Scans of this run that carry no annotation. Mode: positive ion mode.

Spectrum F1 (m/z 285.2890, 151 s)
131.007	100
198.879	8
199.202	57
202.191	46
215.197	46
245.002	71
245.048	49
247.229	42
256.072	78
264.724	17
265.258	63
267.008	58
267.819	28
283.029	44
283.183	32
283.216	42
283.270	51

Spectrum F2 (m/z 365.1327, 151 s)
171.928	15
187.072	13
204.072	16
251.054	16
278.021	9
280.873	15
300.149	9
301.116	11
326.860	9
341.239	8
343.198	12
362.787	11
363.155	13
365.136	100

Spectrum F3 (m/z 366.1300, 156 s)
105.033	80
243.089	53
255.906	100
258.021	80
269.130	91
323.217	69
328.178	87
349.349	20
364.172	40

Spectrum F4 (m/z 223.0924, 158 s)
94.038	52
97.993	68
98.113	52
113.963	49
118.088	48
140.054	65
141.956	57
159.039	42
160.025	65
168.981	71
171.125	100
177.002	60
180.020	58
202.987	63
210.092	78
220.795	65
221.083	49
221.153	48

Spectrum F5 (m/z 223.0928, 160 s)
97.975	22
109.029	27
120.080	23
127.084	15
136.055	24
141.961	20
145.133	25
146.995	35
155.019	21
167.979	16
178.052	17
188.952	24
198.155	26
200.062	37
207.045	23
221.078	74
221.114	24
223.093	100

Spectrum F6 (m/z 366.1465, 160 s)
118.049	84
150.034	67
154.088	82
199.092	78
201.159	84
207.065	65
229.189	100
277.152	82
278.260	84
308.870	76
309.136	94
321.116	71
324.169	92
346.183	67
347.172	80
349.215	69
351.152	65
364.183	65

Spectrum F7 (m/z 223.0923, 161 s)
90.863	16
113.058	21
120.084	28
142.070	17
155.949	16
156.983	16
171.110	13
177.052	14
182.964	23
185.078	23
185.149	20
197.008	20
203.168	22
205.088	26
207.096	13
207.133	31
214.922	18
223.094	100

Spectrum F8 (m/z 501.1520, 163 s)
126.094	50
127.030	8
169.855	45
230.107	23
235.909	21
298.142	40
300.149	36
337.056	31
365.137	46
384.147	14
437.966	5
438.999	37
462.090	34
499.190	26
501.155	100

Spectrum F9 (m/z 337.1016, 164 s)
81.938	28
219.156	27
246.837	22
271.741	22
275.257	46
313.131	40
317.123	29
337.103	100

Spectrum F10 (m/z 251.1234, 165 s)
115.957	33
125.064	50
133.971	20
163.982	11
164.045	25
194.974	42
209.124	20
222.128	17
224.090	39
231.140	37
235.131	39
251.127	100

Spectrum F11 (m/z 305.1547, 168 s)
74.958	18
102.974	6
107.049	16
122.038	19
137.058	22
140.865	12
152.064	25
163.096	18
170.065	6
170.083	13
209.054	20
213.111	24
240.150	18
263.178	12
267.138	16
273.118	18
303.163	14
305.156	100

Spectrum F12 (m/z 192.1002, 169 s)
107.074	24
108.077	26
119.048	30
123.967	21
130.950	28
138.065	26
149.911	13
150.129	12
151.098	32
168.026	32
169.028	23
169.990	16
174.091	19
192.101	100

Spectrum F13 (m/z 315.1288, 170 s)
99.044	85
110.033	76
115.041	83
123.111	89
128.112	94
128.935	76
132.073	94
139.059	81
149.058	89
159.117	100
170.057	83
185.081	78
197.075	83
209.080	80
223.007	80
253.108	87
263.083	87
271.099	85

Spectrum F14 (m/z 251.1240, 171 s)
77.894	11
94.044	4
98.879	6
121.043	16
136.078	12
138.134	9
144.070	15
145.068	11
154.078	8
168.994	11
183.099	8
200.998	11
211.126	8
231.137	3
233.285	4
249.152	13
251.127	100

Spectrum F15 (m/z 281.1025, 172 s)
106.854	45
120.093	78
127.044	45
153.092	80
171.013	83
174.101	63
186.101	68
198.988	80
217.084	55
219.106	72
223.060	70
223.140	52
251.086	63
252.071	100
265.138	57
265.216	50
268.069	87
279.157	62

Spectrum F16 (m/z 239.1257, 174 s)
133.088	72
134.003	62
141.097	72
145.099	62
149.065	62
184.089	66
195.132	79
205.104	71
209.149	64
210.022	64
211.120	66
212.972	90
221.114	61
223.066	61
223.140	69
237.005	67
237.069	64
239.127	100

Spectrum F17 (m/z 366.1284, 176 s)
139.050	100
163.078	60
197.120	58
205.082	77
228.106	90
233.063	73
237.134	77
273.141	70
275.079	68
278.091	88
298.073	85
309.129	63
356.167	92
357.171	60
358.199	92
364.107	58
364.137	68
364.190	57

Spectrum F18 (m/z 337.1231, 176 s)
119.044	74
135.123	70
135.881	58
141.102	91
177.142	70
178.084	65
196.857	79
199.016	58
201.125	100
225.056	72
245.151	86
253.124	72
258.082	77
264.037	82
312.019	60
314.114	68
315.138	70
319.062	68

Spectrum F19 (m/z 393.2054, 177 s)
117.069	28
136.058	51
149.024	35
225.059	30
234.984	32
237.131	36
239.127	46
251.054	36
305.914	45
311.668	28
313.089	48
331.119	27
332.014	30
352.746	34
377.142	49
391.174	31
391.201	35
393.208	100

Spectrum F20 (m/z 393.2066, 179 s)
136.062	18
149.026	15
219.113	15
243.136	21
249.873	18
251.133	18
259.042	17
260.094	15
269.146	15
281.118	16
311.173	15
335.174	18
340.060	20
344.124	15
377.227	17
378.411	21
391.115	16
393.209	100

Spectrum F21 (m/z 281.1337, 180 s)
93.070	52
105.069	91
132.101	67
163.071	67
164.977	52
201.128	72
205.074	59
217.096	84
228.040	81
240.058	52
251.080	84
260.081	83
265.137	77
267.073	52
279.111	59
279.144	65
279.170	65
281.134	100

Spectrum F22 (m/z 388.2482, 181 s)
79.977	33
109.029	34
117.087	39
119.079	38
123.079	42
135.130	53
163.116	42
174.106	31
207.136	70
208.134	48
209.080	33
225.156	76
232.082	33
234.054	36
313.082	34
318.156	39
329.054	34
371.225	100

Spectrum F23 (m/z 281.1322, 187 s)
122.090	64
127.057	57
131.082	71
134.066	61
140.965	64
149.873	67
152.030	61
165.090	71
169.041	90
184.995	79
195.097	62
195.141	74
220.042	59
224.027	67
262.126	85
265.106	59
265.140	77
279.126	100

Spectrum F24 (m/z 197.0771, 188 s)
113.035	35
125.024	32
138.963	29
160.120	34
166.029	39
173.089	38
174.977	25
177.129	23
181.157	22
197.076	100

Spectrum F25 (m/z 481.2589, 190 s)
116.923	33
132.080	44
137.059	50
181.047	35
185.076	30
194.075	41
211.065	29
229.081	39
266.092	30
267.148	70
279.124	31
312.987	43
345.102	32
421.169	36
446.067	36
451.155	43
479.240	34
481.259	100

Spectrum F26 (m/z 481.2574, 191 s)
137.064	75
165.056	30
180.207	27
181.044	29
206.058	26
223.944	31
267.153	26
277.143	25
279.181	33
286.124	28
337.085	24
374.137	24
382.110	25
441.146	24
447.253	24
451.190	27
471.767	30
481.262	100

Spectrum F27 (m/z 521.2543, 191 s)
114.102	38
121.098	39
123.036	29
150.090	26
213.042	37
216.109	26
219.104	29
267.122	28
279.171	32
293.125	30
372.092	41
431.174	29
444.089	31
480.911	43
490.495	35
503.304	38
519.104	57
521.252	100

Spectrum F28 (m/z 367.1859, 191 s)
99.040	19
117.082	39
129.037	20
137.055	24
175.090	28
185.938	35
210.112	27
223.777	28
243.099	22
245.139	26
267.119	22
281.140	19
309.133	24
312.843	26
321.174	25
345.032	22
365.134	100
365.228	20

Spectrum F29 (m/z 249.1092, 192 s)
111.981	39
115.045	24
116.059	27
135.005	27
138.966	28
144.056	29
149.914	28
155.061	27
171.045	29
185.195	37
187.082	25
200.068	24
213.108	28
214.112	23
226.019	25
233.084	30
235.091	27
249.111	100

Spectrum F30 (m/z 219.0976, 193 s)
93.056	30
129.071	72
131.084	38
137.058	40
155.044	39
169.070	59
171.047	34
174.070	42
187.082	30
200.000	40
200.990	19
201.057	40
212.934	43
217.045	42
217.100	69
217.193	37
219.099	100

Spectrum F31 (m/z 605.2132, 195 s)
180.069	17
199.087	17
207.111	22
245.073	16
246.112	18
265.135	27
267.162	18
293.143	19
351.067	17
365.135	24
365.229	18
481.086	17
495.104	17
504.197	22
557.734	20
598.000	20
603.196	33
605.219	100

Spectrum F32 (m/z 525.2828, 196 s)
105.069	27
137.069	39
163.091	36
176.082	30
187.077	27
217.137	27
229.094	28
236.953	28
267.158	48
281.139	29
283.148	43
296.143	28
327.156	45
346.195	28
445.168	27
465.116	29
520.778	36
525.288	100

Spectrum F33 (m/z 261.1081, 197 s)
117.061	91
153.085	87
167.044	75
168.062	56
173.136	67
174.062	78
197.117	100
205.093	95
208.146	60
218.168	85
244.164	69
245.101	45
245.878	40
258.168	31

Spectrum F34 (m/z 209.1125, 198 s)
115.058	31
117.072	30
127.078	32
133.097	35
156.973	26
161.097	36
166.089	31
187.082	47
193.125	31
207.062	35
207.131	25
209.114	100

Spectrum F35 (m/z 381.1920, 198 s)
103.051	33
109.100	38
115.035	39
167.065	38
210.106	33
225.107	41
241.073	36
248.142	39
255.075	48
293.135	38
308.779	42
334.129	46
341.235	38
360.239	35
370.156	40
376.207	53
379.177	47
381.189	100

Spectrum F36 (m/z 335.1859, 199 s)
108.044	77
166.083	68
187.159	53
188.094	70
205.085	95
223.111	74
224.030	58
245.160	63
259.160	72
266.134	74
275.072	65
277.159	63
298.177	74
310.671	100
314.171	72
316.217	70
319.009	60
333.161	74

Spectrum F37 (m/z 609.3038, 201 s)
137.055	41
143.085	49
267.148	61
283.169	47
295.163	40
315.167	63
345.302	42
355.207	49
367.175	38
375.089	52
426.212	39
473.575	37
490.107	42
526.617	50
561.826	53
563.247	37
566.781	39
609.307	100

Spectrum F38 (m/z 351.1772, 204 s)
101.093	47
121.039	45
185.081	100
220.979	36
241.080	44
287.175	37
288.104	59
310.100	56
319.092	49
320.692	55
327.137	42
328.073	39
329.170	43
331.139	43
332.047	53
335.125	46
349.155	41
349.180	54

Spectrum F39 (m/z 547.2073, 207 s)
125.089	71
175.003	57
185.995	62
219.004	52
235.103	65
263.071	55
267.159	71
267.184	72
269.110	65
277.153	59
279.154	70
287.149	59
331.109	54
358.067	58
410.112	78
497.261	100
497.295	78
525.750	74

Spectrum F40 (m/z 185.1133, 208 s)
78.101	19
97.969	8
98.966	15
141.961	12
145.817	7
156.133	21
159.967	16
167.031	17
174.120	20
183.063	18
183.068	27
185.116	100

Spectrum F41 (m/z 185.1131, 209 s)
99.993	6
117.033	14
123.082	9
124.091	12
127.092	12
128.935	11
139.109	11
145.106	23
145.954	12
146.828	13
162.007	8
165.054	4
167.103	9
177.227	10
177.819	13
183.072	8
183.102	10
185.114	100

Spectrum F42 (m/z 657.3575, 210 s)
117.069	37
199.053	29
212.073	30
234.067	34
245.073	32
267.158	39
322.087	38
375.181	34
399.162	32
402.170	37
439.100	30
558.778	31
602.583	34
604.755	30
654.859	32
655.356	35
655.846	40
657.362	100

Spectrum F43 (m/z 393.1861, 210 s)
124.951	23
149.021	35
167.075	23
169.982	33
178.962	26
192.075	31
207.099	24
223.209	23
273.075	28
281.056	23
283.152	25
293.214	22
329.127	31
347.061	38
377.324	26
390.690	25
391.170	35
393.185	100

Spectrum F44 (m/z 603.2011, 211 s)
152.089	7
153.062	9
167.065	8
197.073	8
199.060	8
201.015	10
216.993	8
351.134	9
361.166	8
365.122	8
419.174	9
427.121	8
431.029	8
526.288	9
529.279	13
599.563	10
600.319	13
603.203	100

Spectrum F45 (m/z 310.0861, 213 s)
119.074	44
125.089	58
137.100	58
151.047	48
188.870	47
189.171	46
193.124	57
197.112	46
197.130	60
202.069	47
226.139	48
257.750	53
265.135	57
275.092	53
291.156	50
293.170	47
308.165	46
310.089	100

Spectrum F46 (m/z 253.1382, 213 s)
93.127	30
98.103	42
127.015	32
164.186	31
193.084	41
198.136	41
205.082	38
207.068	37
207.110	30
211.129	33
211.976	30
217.128	45
227.965	40
237.064	41
248.017	37
251.099	30
251.159	29
253.141	100

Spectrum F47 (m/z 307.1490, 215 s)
98.972	10
122.103	9
130.090	7
149.130	9
165.020	8
166.959	8
178.076	11
195.096	13
214.123	10
251.069	14
272.187	10
272.927	11
291.155	8
291.185	9
292.202	14
305.134	18
305.162	7
307.153	100

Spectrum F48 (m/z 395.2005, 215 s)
111.041	22
192.083	25
204.162	34
205.121	25
206.120	32
208.099	24
224.057	27
253.161	24
290.127	25
293.145	27
324.681	24
353.314	26
370.200	24
378.224	26
379.177	23
380.224	24
393.188	22
395.203	100

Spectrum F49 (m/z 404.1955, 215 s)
127.097	28
146.081	26
174.077	28
178.089	26
198.118	25
207.056	26
231.100	30
249.099	25
272.146	31
273.152	39
281.069	28
294.083	24
332.866	28
353.093	25
357.129	24
380.131	25
385.242	26
404.195	100

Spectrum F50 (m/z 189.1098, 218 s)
91.098	24
98.103	31
109.102	27
125.098	64
135.080	18
144.946	21
147.981	32
164.107	28
170.993	14
171.047	22
171.103	100
189.110	43

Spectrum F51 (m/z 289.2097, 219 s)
91.051	27
135.008	29
167.101	23
170.155	21
171.151	14
213.100	26
223.131	14
233.117	23
245.098	20
269.084	21
271.118	26
273.134	25
273.200	17
276.089	17
280.072	27
287.155	25
287.293	21
289.211	100

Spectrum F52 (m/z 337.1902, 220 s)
119.958	42
139.073	35
159.004	33
177.073	43
181.087	40
182.085	41
225.140	32
229.177	33
263.992	34
269.963	32
289.091	42
301.188	40
315.071	37
316.066	45
318.156	39
321.141	36
335.108	41
335.181	100

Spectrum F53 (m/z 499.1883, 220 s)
107.053	8
151.040	16
152.041	7
185.081	8
203.075	8
267.168	9
275.085	13
360.716	8
378.144	8
413.233	8
421.279	8
422.690	7
445.668	8
450.166	7
463.276	11
478.217	16
497.169	10
499.191	100

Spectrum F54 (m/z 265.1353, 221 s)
93.993	66
128.062	42
129.125	62
150.984	57
165.095	55
166.050	49
175.153	47
178.980	47
187.112	54
189.004	54
198.113	42
207.136	51
209.115	56
215.060	41
224.105	41
243.071	44
249.141	100
263.128	91

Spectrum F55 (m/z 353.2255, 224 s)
92.108	46
105.073	41
117.069	46
149.097	40
219.118	42
232.131	49
260.081	58
265.015	45
267.070	62
275.997	44
277.063	43
280.069	49
282.041	40
313.318	49
314.714	39
317.155	42
341.088	42
351.180	100

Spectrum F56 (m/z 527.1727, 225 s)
85.958	16
99.044	13
123.009	14
181.049	100
182.054	22
189.135	17
199.056	20
199.933	14
200.068	13
206.112	14
210.083	13
219.151	13
226.109	12
233.075	22
283.082	14
293.101	14
343.098	27
437.150	16

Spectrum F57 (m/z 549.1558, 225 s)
124.049	25
166.094	34
205.116	26
228.130	25
245.126	30
337.103	56
337.166	34
353.161	25
365.142	25
365.186	26
449.474	26
470.984	26
488.689	25
489.878	29
527.147	32
527.800	36
547.613	42
549.162	100

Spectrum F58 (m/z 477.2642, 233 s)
98.093	32
101.060	29
106.938	27
209.077	27
211.783	27
228.136	30
239.081	28
249.140	53
258.943	28
267.155	28
293.139	30
306.280	31
408.059	29
427.199	29
436.206	32
459.223	27
475.149	32
477.265	100

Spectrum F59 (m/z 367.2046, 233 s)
111.046	35
183.094	31
183.220	30
189.083	38
197.092	33
215.039	39
219.071	48
221.076	30
223.137	39
244.301	41
251.066	31
251.126	79
266.166	33
309.169	46
311.829	39
347.154	36
365.144	63
365.192	100

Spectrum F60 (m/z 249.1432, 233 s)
97.098	78
156.990	79
162.094	69
179.977	72
193.188	22
205.142	52
206.155	90
224.102	98
229.286	24
231.137	74
241.302	10
246.743	38
247.093	67
247.132	100

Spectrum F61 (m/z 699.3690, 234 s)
177.092	29
195.091	23
208.948	27
237.118	31
249.018	26
284.000	34
352.092	23
375.108	22
383.157	24
413.185	38
505.216	24
560.223	24
596.156	23
676.762	36
696.409	31
697.255	68
697.863	23
699.377	100

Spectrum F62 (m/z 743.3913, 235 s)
167.116	30
237.765	29
301.374	27
334.186	26
395.128	26
467.298	34
523.210	27
555.095	31
558.542	32
586.249	26
589.294	25
638.445	38
642.253	34
678.363	25
699.089	35
718.621	27
722.462	39
743.400	100

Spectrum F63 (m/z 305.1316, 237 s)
134.011	22
154.069	33
184.081	27
185.135	41
191.147	27
219.139	25
245.073	35
247.049	30
249.030	21
250.093	36
265.077	24
277.142	25
303.123	30
305.134	100

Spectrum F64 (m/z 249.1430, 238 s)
159.115	11
167.080	10
168.979	12
177.914	10
187.096	15
193.128	14
203.106	11
205.119	10
206.078	13
207.053	14
211.039	11
229.078	13
230.107	18
231.147	13
232.067	14
239.173	13
247.135	12
249.143	100

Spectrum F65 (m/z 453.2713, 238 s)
165.054	22
207.062	20
221.115	23
223.179	21
232.128	21
233.096	21
249.106	23
249.148	19
309.171	20
367.137	22
369.218	20
380.699	21
389.204	20
393.192	27
411.140	20
451.231	100
451.269	84
453.277	44

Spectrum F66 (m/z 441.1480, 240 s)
131.094	47
137.055	47
139.048	44
177.021	38
209.052	44
223.109	42
231.141	38
239.146	47
269.123	52
278.015	37
322.098	37
341.143	46
389.270	38
397.232	43
414.189	41
425.161	38
439.228	72
441.148	100

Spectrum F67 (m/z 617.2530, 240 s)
138.059	11
161.059	13
188.105	12
193.095	14
196.766	12
283.032	11
327.104	13
335.090	11
397.125	10
400.038	12
410.140	13
466.125	13
534.135	15
540.645	10
542.326	13
542.641	16
564.533	12
617.249	100

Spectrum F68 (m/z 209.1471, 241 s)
104.922	38
105.071	35
107.074	29
116.958	39
128.949	31
149.063	100
151.043	25
153.087	45
154.997	31
165.041	8
177.068	27
191.045	37
191.073	29
191.141	37
192.144	48
194.142	26
207.097	41
207.125	33

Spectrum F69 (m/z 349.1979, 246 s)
107.088	16
135.043	15
136.053	14
141.092	16
159.911	15
184.865	12
202.859	13
229.015	12
233.112	12
288.208	13
289.169	14
290.738	14
291.162	14
295.040	13
330.218	15
346.194	14
347.180	12
349.196	100

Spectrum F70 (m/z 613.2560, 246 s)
101.051	24
115.001	20
163.068	20
186.990	23
195.127	17
219.142	22
340.148	24
350.213	20
352.235	26
367.339	25
441.153	100
442.694	28
471.149	18
495.294	19
502.157	18
510.267	29
605.186	18
611.333	29

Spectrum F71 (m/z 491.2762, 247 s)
199.132	15
222.149	17
232.092	13
235.790	14
249.136	13
265.219	19
300.129	13
323.847	16
398.343	16
420.259	13
433.280	16
444.925	16
452.784	13
469.253	27
473.264	21
474.568	15
475.245	22
491.281	100

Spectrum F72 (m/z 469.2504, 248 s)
197.112	61
199.125	52
210.117	79
254.146	54
257.817	57
276.156	100
302.180	54
309.196	96
393.189	56
425.227	61
447.258	57
450.492	57
461.920	68
461.958	53
464.099	57
465.962	60
467.172	85
467.265	76

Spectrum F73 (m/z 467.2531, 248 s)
141.057	29
222.057	30
254.142	27
274.871	23
281.150	34
319.147	27
352.181	25
383.274	30
397.233	27
407.179	23
412.243	27
440.122	25
447.241	26
452.272	25
453.293	24
463.268	30
465.254	80
467.256	100

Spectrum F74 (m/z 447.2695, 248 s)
179.084	75
190.119	78
196.079	80
207.111	72
221.133	82
226.019	82
243.096	75
255.082	83
263.133	82
269.133	70
293.146	97
301.772	75
308.126	77
336.093	82
397.085	72
399.051	100
416.063	92
431.189	87

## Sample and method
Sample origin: Homo sapiens
MS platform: maXis
Material: skin swab
Extract: ethanol-water (1:1)
Method: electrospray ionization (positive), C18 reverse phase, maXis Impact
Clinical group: healthy
Project: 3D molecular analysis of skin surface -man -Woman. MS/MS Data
